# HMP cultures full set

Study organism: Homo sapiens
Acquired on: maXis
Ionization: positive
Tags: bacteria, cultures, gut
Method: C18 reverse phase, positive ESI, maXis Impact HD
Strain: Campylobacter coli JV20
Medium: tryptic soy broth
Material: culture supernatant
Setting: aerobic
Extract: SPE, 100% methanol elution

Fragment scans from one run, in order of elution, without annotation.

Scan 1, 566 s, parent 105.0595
> 105.060,999
> 103.044,135
> 79.042,154

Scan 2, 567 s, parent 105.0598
> 105.060,999
> 103.044,129
> 79.042,150

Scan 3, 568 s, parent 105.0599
> 105.062,999
> 103.044,153
> 79.040,86

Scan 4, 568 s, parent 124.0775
> 124.079,999
> 111.078,51
> 107.065,125
> 107.047,71
> 106.053,85
> 83.048,77

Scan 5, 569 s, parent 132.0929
> 132.095,289
> 121.957,136
> 105.054,46
> 97.998,70
> 87.083,24
> 86.086,999

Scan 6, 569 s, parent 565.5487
> 565.549,801
> 547.544,29
> 328.332,65
> 327.326,407
> 312.308,23
> 311.307,132
> 310.300,999
> 309.317,222
> 300.299,77
> 299.296,492
> 284.277,26
> 283.274,169
> 282.270,981
> 281.285,259

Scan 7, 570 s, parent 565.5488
> 565.550,639
> 328.329,90
> 327.326,320
> 311.305,189
> 310.300,999
> 309.316,193
> 300.299,60
> 299.297,410
> 283.275,175
> 282.270,914
> 281.285,208

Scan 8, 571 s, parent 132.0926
> 132.091,321
> 121.958,109
> 97.999,134
> 87.086,91
> 86.086,999

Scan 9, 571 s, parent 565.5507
> 565.550,999
> 547.541,32
> 328.333,105
> 327.328,567
> 312.306,33
> 311.304,185
> 310.301,986
> 309.317,324
> 300.298,94
> 299.296,465
> 283.273,225
> 282.270,948
> 281.286,303

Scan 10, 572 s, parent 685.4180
> 685.414,999
> 665.435,16
> 664.424,14
> 609.383,21
> 573.458,35
> 552.326,16
> 419.108,13
> 384.133,16
> 310.302,17
> 299.052,14
> 282.259,14
> 281.282,14
> 236.062,19
> 190.891,16
> 163.064,12
> 147.106,15
> 134.980,12
> 122.100,21

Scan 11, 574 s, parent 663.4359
> 663.434,839
> 661.421,136
> 609.382,145
> 608.388,223
> 607.373,887
> 552.333,214
> 551.314,252
> 496.256,185
> 495.252,526
> 441.205,174
> 440.194,350
> 439.193,999
> 384.134,167
> 383.127,683
> 328.073,65
> 327.068,225
> 252.049,72
> 251.039,234

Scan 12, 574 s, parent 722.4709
> 686.415,347
> 685.418,999
> 665.426,71
> 664.434,254
> 663.434,503
> 608.373,82
> 607.370,114
> 552.311,104
> 551.334,139
> 496.257,100
> 495.250,560
> 440.195,103
> 439.192,371
> 383.132,120
> 327.070,357
> 307.103,46
> 251.035,84
> 233.024,61
